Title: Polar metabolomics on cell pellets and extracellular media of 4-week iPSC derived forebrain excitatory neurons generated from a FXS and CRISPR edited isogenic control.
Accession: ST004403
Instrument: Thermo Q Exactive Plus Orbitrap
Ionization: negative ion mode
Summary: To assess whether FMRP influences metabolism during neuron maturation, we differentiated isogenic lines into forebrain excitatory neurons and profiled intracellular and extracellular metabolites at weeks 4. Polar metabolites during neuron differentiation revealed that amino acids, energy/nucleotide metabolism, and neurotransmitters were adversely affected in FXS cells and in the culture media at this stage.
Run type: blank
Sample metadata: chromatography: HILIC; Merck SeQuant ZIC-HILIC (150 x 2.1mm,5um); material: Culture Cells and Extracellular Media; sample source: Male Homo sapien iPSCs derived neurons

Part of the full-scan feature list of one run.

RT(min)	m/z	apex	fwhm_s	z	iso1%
15.12	153.030	3.6e5	10	-	-
15.12	212.057	3.6e5	6	-	-
15.12	213.078	3.5e5	6	-	-
15.12	230.068	3.5e5	3	-	-
15.12	182.056	3.5e5	9	-	-
15.12	207.088	3.5e5	10	-	-
15.12	242.105	3.5e5	3	-	-
15.12	168.041	3.4e5	10	-	-
15.12	192.077	3.4e5	6	-	-
15.12	220.084	3.3e5	3	-	-
15.12	255.100	3.3e5	3	-	-
15.12	243.100	3.3e5	3	-	-
15.12	84.019	3.3e5	9	-	-
15.12	147.055	3.2e5	12	-	-
15.12	215.093	3.2e5	6	-	-
15.12	180.041	3.2e5	6	-	-
15.12	144.019	3.1e5	6	-	-
15.12	199.073	3.1e5	12	-	-
15.12	194.057	3.1e5	6	-	-
15.12	188.094	3.0e5	12	-	-
15.12	170.046	3.0e5	10	-	-
15.12	117.045	2.9e5	12	-	-
15.12	79.029	2.9e5	10	-	-
15.12	188.046	2.9e5	4	-	-
15.12	139.014	2.9e5	4	-	-
15.12	246.100	2.8e5	3	-	-
15.12	237.089	2.8e5	3	-	-
15.12	115.029	2.8e5	12	-	-
15.12	119.035	2.8e5	6	-	-
15.12	127.014	2.7e5	6	-	-
15.12	227.069	2.7e5	3	-	-
15.12	182.047	2.7e5	12	-	-
15.12	174.041	2.7e5	4	-	-
15.12	206.068	2.6e5	4	-	-
15.12	239.105	2.6e5	3	-	-
15.12	94.040	2.5e5	12	-	-
15.12	167.045	2.4e5	6	-	-
15.12	126.019	2.4e5	12	-	-
15.12	129.030	2.4e5	10	-	-
15.12	257.116	2.4e5	3	-	-
